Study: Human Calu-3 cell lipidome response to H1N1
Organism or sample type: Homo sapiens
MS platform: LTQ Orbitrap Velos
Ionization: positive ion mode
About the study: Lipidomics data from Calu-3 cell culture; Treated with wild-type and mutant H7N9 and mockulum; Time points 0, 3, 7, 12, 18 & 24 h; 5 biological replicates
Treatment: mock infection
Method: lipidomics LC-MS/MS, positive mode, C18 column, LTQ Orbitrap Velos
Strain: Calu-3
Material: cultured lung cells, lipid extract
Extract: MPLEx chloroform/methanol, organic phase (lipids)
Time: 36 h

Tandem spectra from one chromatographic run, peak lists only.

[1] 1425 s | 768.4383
    m/z (Th)     Relative
      95.002            1
     100.112          100
     106.999            1
     146.982            5
     172.941            1
     184.073           43
     313.122            2
     339.393            1
     369.182           10
     497.980            2
     557.204            9
     563.542            4
     582.352            2
     613.267           23
     626.479            1
     669.328           15
     670.474            4
     709.515            6

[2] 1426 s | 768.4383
    m/z (Th)     Relative
     512.391            2
     550.259            6
     563.434            4
     578.251            3
     585.308            3
     613.274           24
     664.089            2
     669.432          100
     670.546           29
     708.289            5
     709.597           52
     712.512            3
     724.457            3
     725.659            3
     730.598            3
     732.277            2
     750.477           15
     751.514            6

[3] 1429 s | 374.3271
    m/z (Th)     Relative
     163.131            9
     187.025            8
     196.099            9
     199.180           11
     209.817            9
     211.992           10
     213.164           32
     233.961           17
     305.344            9
     314.090           62
     315.132          100
     319.137           23
     323.212           13
     356.268           21
     357.070           23
     358.104           94
     359.058           12
     360.863           19

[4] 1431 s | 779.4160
    m/z (Th)     Relative
     295.197           20
     523.441           23
     574.887           15
     599.241           13
     607.638           12
     609.832           23
     639.799           14
     681.678           58
     692.398           12
     694.477           17
     699.500           24
     703.974           25
     719.603          100
     743.547           20
     747.736           20
     761.090           60
     761.765           71
     762.435           14

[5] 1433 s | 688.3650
    m/z (Th)     Relative
     292.256           16
     405.435           41
     410.185           17
     431.525           38
     432.401           35
     537.736           19
     540.852           34
     570.613           20
     625.569           18
     628.707           31
     632.599           25
     645.529           14
     652.276           39
     653.528           19
     655.329           26
     670.509          100
     671.392           32
     679.200           16

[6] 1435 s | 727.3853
    m/z (Th)     Relative
     470.277           13
     471.367           32
     473.048           34
     598.411           27
     608.125           20
     611.357           14
     641.942           16
     666.689           23
     667.503           63
     668.856           95
     669.583          100
     683.145           15
     685.182           13
     691.244           19
     696.732           15
     708.625           25
     709.474           74
     710.543           54

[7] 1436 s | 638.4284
    m/z (Th)     Relative
     301.190            6
     370.065            1
     380.363            5
     383.105            2
     439.463            2
     452.417            2
     469.653            2
     526.279            2
     527.204            2
     565.685            4
     577.932            2
     579.204            8
     582.253           17
     583.341          100
     595.834            2
     603.355            4
     621.366            7
     622.332            2

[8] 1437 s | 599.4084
    m/z (Th)     Relative
     104.107            3
     107.938            1
     121.998            2
     133.086            2
     158.831            1
     163.111            4
     168.012            1
     219.174           86
     220.177          100
     221.180           39
     343.148            4
     344.154            2
     425.325            2
     452.337            2
     540.314            4
     550.433            1
     580.202            2
     594.372            1

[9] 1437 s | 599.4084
    m/z (Th)     Relative
     213.154            6
     219.171           83
     220.099          100
     221.169           42
     311.321            6
     331.088            6
     342.287            6
     521.962            6
     525.590           10
     539.417            7
     540.519            8
     543.395            8
     557.329            5
     563.604            9
     567.632           10
     580.586            9
     581.509           47
     582.445           56

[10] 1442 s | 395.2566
    m/z (Th)     Relative
     164.029           10
     181.198           21
     285.203           22
     303.286           12
     304.369            9
     309.188            9
     310.270           13
     321.245           38
     331.254            9
     339.339           53
     349.118           19
     352.253           16
     359.362           15
     365.207           11
     376.688           31
     377.334          100
     378.175           20
     379.062           16

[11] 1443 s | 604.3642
    m/z (Th)     Relative
     165.957           45
     167.013           13
     219.275           16
     242.102           10
     249.117            9
     254.290            8
     265.227           23
     321.229           16
     384.224           49
     385.205           91
     386.287          100
     405.356            7
     470.439            8
     545.282           10
     574.386           11
     577.018           11
     586.210            7
     601.021            8

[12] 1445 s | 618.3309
    m/z (Th)     Relative
     199.054            8
     382.165            9
     390.304           28
     400.258           21
     408.263           10
     505.497            8
     520.107           12
     542.888           13
     546.415           10
     557.325           15
     558.468           53
     559.492          100
     560.354           20
     582.426            8
     600.304           58
     601.390           39
     603.737           17
     608.992            8

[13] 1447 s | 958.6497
    m/z (Th)     Relative
     698.603           44
     701.729           46
     702.425           23
     703.496           28
     740.467           54
     816.950           22
     830.312           33
     837.601           22
     871.821           25
     884.595           47
     897.407           22
     898.876           59
     921.300           27
     922.396           24
     940.331          100
     941.470           82
     944.080           24
     950.111           40

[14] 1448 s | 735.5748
    m/z (Th)     Relative
     125.000            3
     135.079            3
     155.898            4
     184.073          100
     185.077           15
     225.072            3
     360.841            3
     397.284            2
     419.850            7
     420.854            5
     479.187            3
     479.868            3
     546.257           12
     629.406            6
     647.414            7
     669.403            2
     675.442            6
     718.455            3

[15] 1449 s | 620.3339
    m/z (Th)     Relative
     280.071           27
     299.029           26
     393.407           23
     410.719           24
     433.054           24
     478.874           25
     502.232           35
     510.383           32
     535.196           27
     558.725           34
     560.372           59
     561.204           38
     564.237           29
     584.373           37
     585.617           34
     594.369           30
     602.761          100
     603.545           58

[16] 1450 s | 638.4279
    m/z (Th)     Relative
     153.084            2
     184.072            7
     283.942            3
     337.022            8
     338.026            3
     353.188            6
     354.192            9
     393.087           11
     394.088            8
     397.810            3
     421.179            2
     426.505            2
     470.119            3
     525.177            8
     526.182           32
     581.241           11
     582.242          100
     582.328            4

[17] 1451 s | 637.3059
    m/z (Th)     Relative
     184.073            8
     185.077            1
     337.023            2
     353.188            7
     372.265            1
     393.086            9
     469.116            2
     525.179           28
     581.240          100
     581.333            2

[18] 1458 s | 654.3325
    m/z (Th)     Relative
     211.117           24
     228.003           31
     369.651           28
     370.915           28
     397.295           78
     398.258          100
     416.453           29
     466.441           46
     483.534           43
     569.342           24
     595.150           27
     595.777           34
     610.298           33
     618.167           36
     635.606           78
     636.566           56
     637.383           25
     646.432           42

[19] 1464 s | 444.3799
    m/z (Th)     Relative
     219.017            8
     271.160           12
     324.081            8
     325.382           14
     341.214           17
     355.386            7
     356.944            6
     360.271           17
     370.262           20
     384.285           36
     385.476            9
     400.243           11
     408.487            6
     413.930           18
     419.186           14
     426.350           65
     427.301           16
     444.376          100

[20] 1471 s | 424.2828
    m/z (Th)     Relative
      97.004            1
     222.234            2
     236.146            3
     237.116          100
     238.263            1
     265.130           10
     266.132           31
     282.128           11
     310.122            5
     361.227            2
     364.215            6
     365.309            6
     378.287           12
     380.228            2
     388.359            2
     406.327           12
     407.301           12
     422.297           18

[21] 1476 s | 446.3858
    m/z (Th)     Relative
     215.189           17
     223.070           22
     255.154           13
     279.127           22
     308.198           19
     335.082           18
     342.113           11
     359.219           11
     361.250           11
     386.187           28
     387.147           45
     388.258           12
     391.202           72
     402.272           12
     414.133           13
     428.385           92
     429.267          100
     430.143           80

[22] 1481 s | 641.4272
    m/z (Th)     Relative
     339.234            9
     424.293           16
     435.259           12
     495.468           16
     521.374           14
     523.368            9
     538.326            9
     543.410           12
     545.301           27
     581.182           41
     584.681           36
     585.362           45
     598.219            6
     605.272           15
     611.545           13
     623.536          100
     624.286           22
     625.206            9

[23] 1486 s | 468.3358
    m/z (Th)     Relative
     294.315           54
     295.319           34
     296.322          100
     312.326           17
     313.329           12
     314.332           38
     392.293            1
     393.294            4
     394.298           14
     450.324           17
     468.335           14

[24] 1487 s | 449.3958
    m/z (Th)     Relative
     294.316           17
     295.319          100

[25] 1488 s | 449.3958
    m/z (Th)     Relative
     243.026            6
     294.345           17
     295.327          100
     417.196            1
     431.427            2

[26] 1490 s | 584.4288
    m/z (Th)     Relative
     184.089           11
     219.152           15
     220.184            9
     229.181           19
     283.127            4
     311.248           49
     371.241           21
     437.381            4
     524.241          100
     525.343           30
     526.292           20
     540.956            6
     548.440           20
     552.476            5
     565.677            6
     566.409           43
     567.411           54
     575.703            6

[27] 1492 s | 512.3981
    m/z (Th)     Relative
     104.107          100
     105.110           34
     106.111            4
     125.000            4
     127.004            1
     167.979            1
     184.073           20
     185.077            8
     186.077            5
     451.247            4
     512.397           38

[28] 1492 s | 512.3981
    m/z (Th)     Relative
     105.060           12
     167.981           11
     184.075            6
     398.396            5
     400.143            7
     412.310            6
     439.008            5
     449.259            7
     450.412            9
     451.306          100
     452.264           10
     453.140            7
     456.224            6
     470.227            6
     480.700            4
     481.908            6
     494.413           26
     495.466            7

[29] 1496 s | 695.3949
    m/z (Th)     Relative
     105.126            3
     113.089            3
     142.891            3
     184.072            4
     261.222            3
     269.909            4
     278.090            3
     353.187           17
     469.491            4
     477.878            4
     489.448            3
     506.349            4
     581.277           32
     637.341          100
     695.391           10

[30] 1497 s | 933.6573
    m/z (Th)     Relative
     448.319            5
     449.380           14
     450.402            5
     466.319           84
     467.319          100
     468.289           83
     635.263            5
     779.793            6
     872.394           10
     874.765            7
     875.553            6
     889.654            8
     890.495            8
     897.523           14
     900.911            6
     903.063            8
     915.452           38
     916.704           13
